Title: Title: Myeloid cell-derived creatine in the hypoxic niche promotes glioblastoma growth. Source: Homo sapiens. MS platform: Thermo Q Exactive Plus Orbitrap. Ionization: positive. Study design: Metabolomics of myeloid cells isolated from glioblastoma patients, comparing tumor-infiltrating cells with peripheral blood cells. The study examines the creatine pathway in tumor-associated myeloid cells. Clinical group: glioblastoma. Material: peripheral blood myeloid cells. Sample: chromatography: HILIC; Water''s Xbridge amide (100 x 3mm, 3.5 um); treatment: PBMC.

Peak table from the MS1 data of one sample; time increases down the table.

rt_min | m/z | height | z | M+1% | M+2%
13.82 | 185.990 | 4.0e4 | - | - | -
13.82 | 184.045 | 3.2e4 | - | - | -
13.82 | 166.052 | 2.8e4 | - | - | -
13.82 | 179.064 | 2.3e4 | - | - | -
13.82 | 321.923 | 2.3e4 | - | - | -
13.82 | 277.959 | 1.9e4 | - | - | -
13.82 | 181.980 | 1.7e4 | - | - | -
13.82 | 265.212 | 1.5e4 | - | - | -
13.82 | 200.237 | 1.4e4 | - | - | -
13.82 | 118.123 | 1.4e4 | - | - | -
13.82 | 138.938 | 1.3e4 | - | - | -
13.82 | 129.074 | 1.1e4 | - | - | -
13.86 | 525.030 | 1.9e5 | 1 | 13 | -
13.86 | 529.986 | 1.2e5 | 1 | 17 | -
13.86 | 545.959 | 9.3e4 | - | - | -
13.86 | 605.980 | 4.4e4 | - | - | -
13.86 | 649.021 | 2.9e4 | - | - | -
13.86 | 217.938 | 2.7e4 | - | - | -
13.86 | 224.088 | 2.5e4 | - | - | -
13.86 | 176.092 | 1.5e4 | - | - | -
13.86 | 138.066 | 1.2e4 | - | - | -
13.86 | 414.321 | 1.0e4 | - | - | -
13.89 | 89.071 | 3.1e4 | - | - | -
13.89 | 114.065 | 1.7e4 | - | - | -
13.89 | 143.024 | 1.6e4 | - | - | -
13.89 | 137.059 | 1.5e4 | - | - | -
13.92 | 399.144 | 2.7e4 | - | - | -
13.92 | 185.021 | 1.7e4 | - | - | -
13.96 | 247.094 | 9.3e4 | - | - | -
13.96 | 444.031 | 8.2e4 | - | - | -
13.96 | 356.876 | 1.8e4 | - | - | -
13.96 | 328.197 | 1.6e4 | - | - | -
13.96 | 435.874 | 1.3e4 | - | - | -
13.96 | 125.090 | 1.1e4 | - | - | -
13.96 | 105.074 | 9.5e3 | - | - | -
13.99 | 74.060 | 2.5e5 | - | - | -
13.99 | 156.077 | 3.2e4 | - | - | -
13.99 | 164.128 | 1.1e4 | - | - | -
14.03 | 567.940 | 1.6e4 | - | - | -
14.03 | 558.837 | 1.5e4 | - | - | -
14.03 | 405.210 | 1.3e4 | - | - | -
14.03 | 349.183 | 1.3e4 | - | - | -
14.03 | 179.118 | 1.1e4 | - | - | -
14.06 | 77.071 | 6.9e4 | - | - | -
14.06 | 214.180 | 1.7e4 | - | - | -
14.06 | 458.347 | 1.1e4 | - | - | -
14.09 | 120.081 | 1.9e4 | - | - | -
14.09 | 154.097 | 1.8e4 | - | - | -
14.09 | 134.106 | 1.3e4 | - | - | -
14.13 | 89.071 | 2.5e4 | - | - | -
14.13 | 171.076 | 1.7e4 | - | - | -
14.13 | 202.107 | 1.4e4 | - | - | -
14.16 | 134.071 | 2.0e4 | - | - | -
14.16 | 149.128 | 1.7e4 | - | - | -
14.16 | 91.095 | 1.5e4 | - | - | -
14.16 | 106.039 | 1.3e4 | - | - | -
14.16 | 151.062 | 1.1e4 | - | - | -
14.16 | 115.050 | 1.0e4 | - | - | -
14.19 | 744.081 | 5.4e4 | - | - | -
14.19 | 123.120 | 2.9e4 | - | - | -
14.19 | 180.102 | 1.5e4 | - | - | -
14.19 | 194.129 | 1.4e4 | - | - | -
14.19 | 297.991 | 1.2e4 | - | - | -
14.19 | 102.128 | 9.2e3 | - | - | -
14.23 | 74.060 | 2.5e5 | - | - | -
14.23 | 215.158 | 1.4e4 | - | - | -
14.23 | 378.856 | 1.3e4 | - | - | -
14.23 | 146.980 | 1.3e4 | - | - | -
14.23 | 330.337 | 1.3e4 | - | - | -
14.29 | 414.814 | 5.0e4 | - | - | -
14.29 | 83.063 | 4.3e4 | - | - | -
14.29 | 300.863 | 2.0e4 | - | - | -
14.29 | 437.043 | 1.6e4 | - | - | -
14.29 | 313.890 | 1.6e4 | - | - | -
14.29 | 494.809 | 1.3e4 | - | - | -
14.29 | 132.085 | 1.2e4 | - | - | -
14.29 | 473.264 | 1.2e4 | - | - | -
14.29 | 408.806 | 1.1e4 | - | - | -
14.29 | 124.039 | 1.1e4 | - | - | -
14.29 | 126.091 | 1.0e4 | - | - | -
14.33 | 183.124 | 1.9e4 | - | - | -
14.33 | 230.150 | 1.4e4 | - | - | -
14.33 | 89.107 | 1.2e4 | - | - | -
14.36 | 301.187 | 1.8e4 | - | - | -
14.36 | 478.834 | 1.3e4 | - | - | -
14.39 | 506.958 | 3.6e4 | - | - | -
14.39 | 544.914 | 1.4e4 | - | - | -
14.43 | 502.002 | 2.4e5 | 1 | 11 | -
14.43 | 484.975 | 4.4e4 | - | - | -
14.43 | 200.237 | 1.5e4 | - | - | -
14.43 | 170.081 | 1.3e4 | - | - | -
14.46 | 522.932 | 3.4e4 | - | - | -
14.46 | 102.074 | 1.2e4 | - | - | -
14.50 | 613.158 | 2.1e5 | 1 | 23 | -
14.50 | 651.114 | 2.4e4 | - | - | -
14.50 | 130.106 | 1.0e4 | - | - | -
14.53 | 721.505 | 1.4e4 | - | - | -
14.53 | 356.858 | 1.4e4 | - | - | -
14.53 | 93.045 | 1.2e4 | - | - | -
14.56 | 176.894 | 5.1e4 | - | - | -
14.56 | 528.764 | 1.9e4 | - | - | -
14.56 | 149.071 | 1.9e4 | - | - | -
14.56 | 98.060 | 1.6e4 | - | - | -
14.56 | 123.120 | 1.3e4 | - | - | -
14.56 | 216.196 | 1.2e4 | - | - | -
14.60 | 532.765 | 1.5e4 | - | - | -
14.60 | 201.026 | 1.1e4 | - | - | -
14.60 | 445.335 | 9.1e3 | - | - | -
14.63 | 328.197 | 1.5e4 | - | - | -
14.63 | 151.123 | 1.5e4 | - | - | -
14.63 | 151.062 | 1.5e4 | - | - | -
14.63 | 175.108 | 1.4e4 | - | - | -
14.63 | 458.347 | 1.0e4 | - | - | -
14.66 | 112.076 | 1.7e4 | - | - | -
14.66 | 162.112 | 1.5e4 | - | - | -
14.66 | 370.850 | 1.4e4 | - | - | -
14.70 | 398.840 | 3.9e4 | - | - | -
14.70 | 389.257 | 2.2e4 | - | - | -
14.70 | 436.318 | 1.6e4 | - | - | -
14.70 | 374.363 | 1.6e4 | - | - | -
14.70 | 171.186 | 1.6e4 | - | - | -
14.70 | 142.123 | 1.5e4 | - | - | -
14.70 | 304.248 | 1.2e4 | - | - | -
14.70 | 280.212 | 1.0e4 | - | - | -
14.70 | 505.450 | 1.0e4 | - | - | -
14.73 | 77.071 | 7.7e4 | - | - | -
14.73 | 248.186 | 1.3e4 | - | - | -
14.73 | 143.118 | 1.3e4 | - | - | -
14.73 | 266.152 | 1.2e4 | - | - | -
14.76 | 74.060 | 2.8e5 | - | - | -
14.76 | 294.855 | 1.3e5 | - | - | -
14.76 | 356.876 | 1.9e4 | - | - | -
14.76 | 332.839 | 1.7e4 | - | - | -
14.76 | 405.210 | 1.7e4 | - | - | -
14.76 | 395.893 | 1.6e4 | - | - | -
14.76 | 164.082 | 1.3e4 | - | - | -
14.76 | 132.085 | 1.2e4 | - | - | -
14.76 | 106.052 | 1.1e4 | - | - | -
14.76 | 408.805 | 1.1e4 | - | - | -
14.80 | 296.853 | 2.4e4 | - | - | -
14.80 | 433.284 | 1.7e4 | - | - | -
14.80 | 341.218 | 1.5e4 | - | - | -
14.80 | 200.237 | 1.3e4 | - | - | -
14.83 | 89.071 | 2.6e4 | - | - | -
14.87 | 175.119 | 4.0e5 | 1 | 7 | -
14.87 | 133.097 | 5.2e4 | - | - | -
14.87 | 483.992 | 3.7e4 | - | - | -
14.87 | 132.097 | 1.5e4 | - | - | -
14.87 | 202.107 | 1.5e4 | - | - | -
14.87 | 130.098 | 1.3e4 | - | - | -
14.87 | 176.139 | 1.1e4 | - | - | -
14.87 | 378.857 | 1.1e4 | - | - | -
14.87 | 552.411 | 1.0e4 | - | - | -
14.90 | 190.144 | 1.7e4 | - | - | -
14.90 | 118.123 | 1.5e4 | - | - | -
14.93 | 596.435 | 1.4e4 | - | - | -
14.93 | 197.101 | 1.3e4 | - | - | -
14.97 | 138.938 | 1.0e4 | - | - | -
15.00 | 185.128 | 1.9e4 | - | - | -
15.00 | 437.043 | 1.7e4 | - | - | -
15.00 | 246.181 | 1.7e4 | - | - | -
15.00 | 230.211 | 1.4e4 | - | - | -
15.00 | 280.879 | 1.2e4 | - | - | -
15.00 | 141.139 | 1.2e4 | - | - | -
15.03 | 138.066 | 1.3e4 | - | - | -
15.03 | 420.319 | 1.2e4 | - | - | -
15.03 | 180.045 | 1.2e4 | - | - | -
15.03 | 266.152 | 1.1e4 | - | - | -
15.03 | 158.157 | 1.1e4 | - | - | -
15.07 | 174.896 | 2.9e5 | - | - | -
15.07 | 75.100 | 1.8e4 | - | - | -
15.07 | 436.319 | 1.4e4 | - | - | -
15.07 | 258.279 | 1.2e4 | - | - | -
15.07 | 151.123 | 1.2e4 | - | - | -
15.07 | 123.941 | 1.1e4 | - | - | -
15.07 | 314.269 | 1.1e4 | - | - | -
15.07 | 218.139 | 1.0e4 | - | - | -
15.10 | 75.063 | 1.2e4 | - | - | -
15.10 | 213.153 | 1.1e4 | - | - | -
15.10 | 387.180 | 9.1e3 | - | - | -
15.13 | 147.113 | 2.8e5 | - | - | -
15.13 | 180.102 | 1.5e4 | - | - | -
15.13 | 83.052 | 9.3e3 | - | - | -
15.17 | 77.071 | 6.9e4 | - | - | -
15.17 | 156.113 | 2.3e4 | - | - | -
15.17 | 301.260 | 1.5e4 | - | - | -
15.17 | 222.113 | 1.4e4 | - | - | -
15.17 | 280.212 | 1.3e4 | - | - | -
15.20 | 134.071 | 1.9e4 | - | - | -
15.24 | 336.839 | 2.2e4 | - | - | -
15.24 | 62.982 | 2.1e4 | - | - | -
15.24 | 162.112 | 1.6e4 | - | - | -
15.24 | 132.085 | 1.4e4 | - | - | -
15.24 | 164.128 | 1.0e4 | - | - | -
15.30 | 185.077 | 3.0e4 | - | - | -
15.30 | 133.076 | 1.4e4 | - | - | -
15.30 | 83.067 | 1.2e4 | - | - | -
15.30 | 414.321 | 1.2e4 | - | - | -
15.30 | 254.837 | 1.2e4 | - | - | -
15.30 | 83.087 | 1.1e4 | - | - | -
